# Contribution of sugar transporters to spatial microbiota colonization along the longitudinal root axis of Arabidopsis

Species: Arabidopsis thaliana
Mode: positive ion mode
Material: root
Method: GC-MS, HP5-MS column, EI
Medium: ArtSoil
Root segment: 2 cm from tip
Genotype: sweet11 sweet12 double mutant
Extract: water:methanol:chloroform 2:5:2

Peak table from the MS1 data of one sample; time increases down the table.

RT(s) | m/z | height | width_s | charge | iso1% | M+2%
684 | 215.1 | 5.2e3 | 2 | - | - | -
684 | 87.0 | 3.5e3 | 2 | - | - | -
684 | 61.0 | 2.3e3 | 3 | - | - | -
684 | 100.0 | 4.8e3 | 2 | - | - | -
684 | 172.1 | 2.5e3 | 2 | - | - | -
684 | 171.1 | 7.7e3 | 2 | - | - | -
684 | 199.0 | 2.8e3 | 2 | - | - | -
684 | 329.1 | 2.1e3 | 2 | - | - | -
686 | 66.0 | 8.6e3 | 219 | - | - | -
688 | 221.0 | 2.7e3 | 2 | - | - | -
688 | 278.2 | 6.6e3 | 2 | - | - | -
689 | 120.0 | 4.4e3 | 2 | - | - | -
689 | 243.1 | 2.3e3 | 2 | - | - | -
689 | 271.1 | 1.9e3 | 2 | 1 | 32 | 18
690 | 112.0 | 2.3e3 | 2 | - | - | -
691 | 211.0 | 3.0e3 | 1 | 1 | 20 | -
691 | 342.1 | 1.8e4 | 1 | 1 | 33 | 19
691 | 327.1 | 3.7e3 | 1 | 1 | 33 | 16
692 | 84.0 | 2.4e3 | 3 | - | - | -
692 | 447.1 | 3.5e3 | 2 | 1 | 34 | 20
692 | 205.0 | 2.8e3 | 2 | - | - | -
692 | 292.1 | 5.2e3 | 2 | 1 | 32 | 17
692 | 220.1 | 2.7e3 | 2 | - | - | -
693 | 83.0 | 4.0e3 | 2 | - | - | -
693 | 231.1 | 2.8e3 | 2 | - | - | -
693 | 191.0 | 3.4e3 | 2 | 1 | 21 | -
694 | 242.1 | 2.6e3 | 2 | - | - | -
694 | 232.0 | 3.8e3 | 2 | - | - | -
694 | 185.0 | 2.1e3 | 2 | - | - | -
695 | 217.0 | 2.9e3 | 5 | - | - | -
696 | 220.1 | 1.5e4 | 2 | - | - | -
696 | 218.1 | 1.4e4 | 2 | - | - | -
696 | 100.0 | 3.3e3 | 2 | - | - | -
696 | 243.2 | 6.6e3 | 2 | 1 | 23 | -
697 | 207.0 | 7.6e3 | 2 | 1 | 22 | 20
697 | 295.1 | 6.5e3 | 2 | 1 | 29 | 22
697 | 281.0 | 3.0e3 | 2 | - | - | -
698 | 341.0 | 4.8e3 | 2 | - | - | -
698 | 355.0 | 4.4e3 | 2 | 1 | 38 | 21
698 | 266.9 | 2.4e3 | 3 | - | - | -
698 | 341.9 | 1.9e3 | 2 | - | - | -
698 | 219.1 | 6.3e3 | 2 | - | - | -
700 | 83.1 | 2.8e3 | 3 | - | - | -
700 | 159.1 | 2.1e3 | 2 | - | - | -
701 | 102.0 | 2.5e3 | 3 | - | - | -
701 | 205.1 | 5.9e3 | 2 | - | - | -
702 | 292.1 | 1.3e4 | 2 | 1 | 32 | 16
702 | 220.1 | 5.6e3 | 2 | - | - | -
702 | 221.0 | 2.5e3 | 2 | - | - | -
702 | 204.0 | 3.8e3 | 2 | - | - | -
704 | 169.1 | 3.3e3 | 2 | - | - | -
704 | 383.2 | 3.1e3 | 2 | 1 | 37 | -
704 | 83.0 | 2.4e3 | 2 | - | - | -
704 | 201.0 | 2.1e3 | 2 | 1 | 24 | -
705 | 247.1 | 2.0e3 | 2 | 1 | 24 | -
705 | 129.1 | 5.2e3 | 2 | - | - | -
705 | 100.0 | 4.2e3 | 2 | - | - | -
705 | 155.0 | 2.5e3 | 2 | - | - | -
705 | 114.0 | 2.0e3 | 2 | - | - | -
706 | 257.1 | 3.3e3 | 1 | 1 | 28 | -
707 | 110.0 | 4.4e3 | 3 | - | - | -
707 | 224.0 | 3.3e3 | 2 | - | - | -
707 | 130.0 | 9.9e3 | 5 | - | - | -
708 | 70.1 | 5.1e3 | 2 | - | - | -
708 | 299.0 | 2.5e3 | 3 | - | - | -
708 | 71.1 | 2.4e3 | 3 | - | - | -
708 | 84.0 | 1.0e4 | 2 | - | - | -
708 | 91.0 | 9.0e3 | 2 | - | - | -
708 | 132.1 | 8.8e3 | 2 | - | - | -
708 | 102.0 | 3.9e3 | 3 | - | - | -
708 | 156.0 | 2.2e3 | 4 | - | - | -
708 | 114.0 | 1.9e3 | 3 | - | - | -
708 | 250.1 | 9.7e3 | 2 | 1 | 26 | 9
708 | 146.1 | 7.8e3 | 2 | - | - | -
708 | 105.0 | 7.3e3 | 2 | - | - | -
708 | 104.0 | 4.2e3 | 2 | - | - | -
708 | 118.0 | 3.7e3 | 2 | - | - | -
708 | 116.0 | 2.8e3 | 3 | - | - | -
708 | 144.0 | 2.2e3 | 2 | - | - | -
708 | 173.0 | 2.1e3 | 2 | - | - | -
709 | 159.0 | 2.3e3 | 2 | - | - | -
709 | 83.0 | 2.2e3 | 3 | - | - | -
709 | 184.0 | 6.5e3 | 6 | - | - | -
709 | 153.0 | 2.6e3 | 2 | - | - | -
709 | 272.1 | 2.4e3 | 2 | - | - | -
709 | 369.1 | 2.3e3 | 2 | 1 | 21 | 14
716 | 159.1 | 1.6e4 | 2 | 1 | 16 | 8
716 | 116.0 | 7.6e3 | 2 | - | - | -
716 | 118.0 | 2.8e3 | 3 | - | - | -
716 | 231.0 | 2.2e3 | 2 | - | - | -
716 | 234.1 | 5.9e3 | 2 | - | - | -
716 | 143.0 | 2.5e3 | 3 | - | - | -
716 | 117.0 | 1.2e4 | 2 | - | - | -
716 | 205.1 | 1.1e4 | 2 | 1 | 20 | -
716 | 306.1 | 1.2e4 | 2 | 1 | 33 | 17
716 | 191.0 | 3.1e3 | 3 | 1 | 22 | -
717 | 71.0 | 3.1e3 | 3 | - | - | -
717 | 218.1 | 2.8e3 | 3 | - | - | -
717 | 217.1 | 5.9e3 | 2 | - | - | -
718 | 155.0 | 2.1e3 | 3 | - | - | -
719 | 227.1 | 4.9e3 | 2 | 1 | 26 | -
719 | 344.1 | 2.6e3 | 2 | - | - | -
719 | 129.0 | 3.1e3 | 7 | - | - | -
720 | 211.0 | 1.1e4 | 4 | 1 | 18 | 12
720 | 283.0 | 4.5e3 | 4 | - | - | -
720 | 301.1 | 2.0e3 | 1 | 1 | 25 | -
722 | 156.0 | 4.7e3 | 2 | - | - | -
722 | 157.0 | 2.6e3 | 3 | - | - | -
723 | 327.1 | 6.4e3 | 2 | 1 | 32 | 18
723 | 254.1 | 3.5e3 | 2 | - | - | -
723 | 179.0 | 2.6e3 | 2 | - | - | -
724 | 244.1 | 2.4e3 | 4 | - | - | -
725 | 217.1 | 6.6e3 | 2 | - | - | -
727 | 188.0 | 2.0e3 | 2 | - | - | -
728 | 159.0 | 2.4e3 | 2 | - | - | -
728 | 143.0 | 3.2e3 | 2 | - | - | -
728 | 102.0 | 2.5e3 | 4 | - | - | -
728 | 216.1 | 2.4e3 | 2 | - | - | -
728 | 144.0 | 2.2e3 | 2 | - | - | -
728 | 243.1 | 2.0e3 | 2 | - | - | -
728 | 142.1 | 1.4e4 | 2 | - | - | -
728 | 70.1 | 4.4e3 | 2 | - | - | -
730 | 129.1 | 1.2e4 | 2 | - | - | -
730 | 113.0 | 2.4e3 | 2 | - | - | -
731 | 84.1 | 1.1e4 | 2 | - | - | -
731 | 258.1 | 5.7e3 | 2 | 1 | 26 | 11
731 | 221.0 | 3.0e3 | 2 | - | - | -
731 | 219.1 | 2.3e3 | 2 | - | - | -
731 | 174.0 | 2.3e3 | 2 | - | - | -
731 | 348.1 | 1.4e4 | 2 | 1 | 30 | 15
731 | 133.0 | 8.4e3 | 3 | - | - | -
731 | 100.0 | 7.9e3 | 2 | - | - | -
731 | 204.0 | 6.1e3 | 2 | - | - | -
731 | 140.0 | 4.1e3 | 2 | - | - | -
731 | 115.0 | 3.5e3 | 5 | - | - | -
731 | 245.1 | 3.0e3 | 2 | - | - | -
731 | 114.0 | 2.3e3 | 2 | - | - | -
731 | 218.1 | 8.5e3 | 2 | - | - | -
731 | 363.2 | 6.0e3 | 2 | 1 | 38 | -
731 | 320.1 | 2.6e3 | 2 | - | - | -
731 | 274.1 | 2.5e3 | 2 | 1 | 30 | -
731 | 217.1 | 7.8e3 | 2 | - | - | -
732 | 173.0 | 1.9e3 | 2 | - | - | -
733 | 188.0 | 2.1e3 | 2 | - | - | -
734 | 267.1 | 6.2e3 | 2 | 1 | 25 | 15
734 | 193.0 | 3.3e3 | 2 | - | - | -
734 | 262.1 | 5.8e3 | 2 | 1 | 25 | 11
734 | 223.0 | 4.0e3 | 2 | - | - | -
735 | 217.1 | 5.7e3 | 2 | - | - | -
735 | 129.0 | 4.4e3 | 2 | - | - | -
735 | 116.0 | 2.7e3 | 2 | - | - | -
735 | 204.0 | 2.1e3 | 3 | - | - | -
736 | 91.0 | 2.3e3 | 3 | - | - | -
736 | 266.1 | 2.9e3 | 2 | - | - | -
736 | 61.0 | 2.7e3 | 4 | - | - | -
737 | 100.0 | 6.0e3 | 2 | - | - | -
737 | 96.1 | 3.0e3 | 2 | - | - | -
737 | 231.1 | 5.0e3 | 2 | - | - | -
740 | 216.1 | 6.0e3 | 2 | - | - | -
740 | 303.1 | 2.5e3 | 2 | - | - | -
740 | 188.1 | 1.1e4 | 2 | 1 | 23 | 19
740 | 217.1 | 4.8e3 | 2 | - | - | -
741 | 86.0 | 2.2e3 | 3 | - | - | -
741 | 174.1 | 1.6e4 | 2 | 1 | 22 | 10
741 | 204.0 | 3.3e3 | 2 | - | - | -
741 | 197.0 | 3.2e3 | 2 | - | - | -
741 | 333.1 | 3.1e3 | 2 | - | - | -
742 | 221.0 | 1.9e3 | 9 | - | - | -
742 | 397.2 | 6.0e3 | 2 | 1 | 30 | 14
742 | 285.0 | 2.4e3 | 2 | - | - | -
742 | 377.1 | 5.2e3 | 2 | 1 | 24 | -
742 | 84.0 | 2.0e3 | 3 | - | - | -
743 | 129.0 | 4.8e3 | 3 | - | - | -
743 | 117.0 | 9.1e3 | 3 | - | - | -
743 | 145.0 | 2.2e3 | 3 | - | - | -
743 | 257.1 | 8.8e3 | 2 | 1 | 24 | 13
744 | 283.0 | 1.9e3 | 3 | - | - | -
744 | 211.0 | 3.2e3 | 3 | - | - | -
746 | 214.2 | 5.3e3 | 2 | 1 | 24 | -
748 | 189.0 | 4.7e3 | 2 | - | - | -
748 | 326.0 | 3.4e3 | 3 | - | - | -
749 | 271.1 | 6.6e3 | 2 | 1 | 26 | 12
749 | 169.0 | 1.9e3 | 1 | - | - | -
749 | 232.0 | 2.1e3 | 2 | - | - | -
750 | 385.0 | 1.2e4 | 2 | 1 | 42 | 28
750 | 325.0 | 8.1e3 | 2 | - | - | -
750 | 341.0 | 7.8e3 | 2 | 1 | 36 | 25
750 | 399.0 | 7.3e3 | 2 | - | - | -
750 | 489.1 | 6.5e3 | 2 | - | - | -
750 | 205.0 | 5.9e3 | 2 | - | - | -
750 | 249.0 | 4.7e3 | 2 | 1 | 26 | -
750 | 473.0 | 4.0e3 | 2 | 1 | 40 | 29
750 | 490.1 | 3.6e3 | 2 | - | - | -
750 | 382.9 | 3.5e3 | 2 | - | - | -
750 | 250.9 | 3.3e3 | 2 | 1 | 28 | -
750 | 340.0 | 2.8e3 | 2 | - | - | -
750 | 491.1 | 2.6e3 | 2 | 1 | 29 | 17
750 | 322.9 | 2.5e3 | 2 | - | - | -
750 | 579.2 | 1.9e3 | 2 | 1 | 51 | -
750 | 339.0 | 6.8e3 | 2 | - | - | -
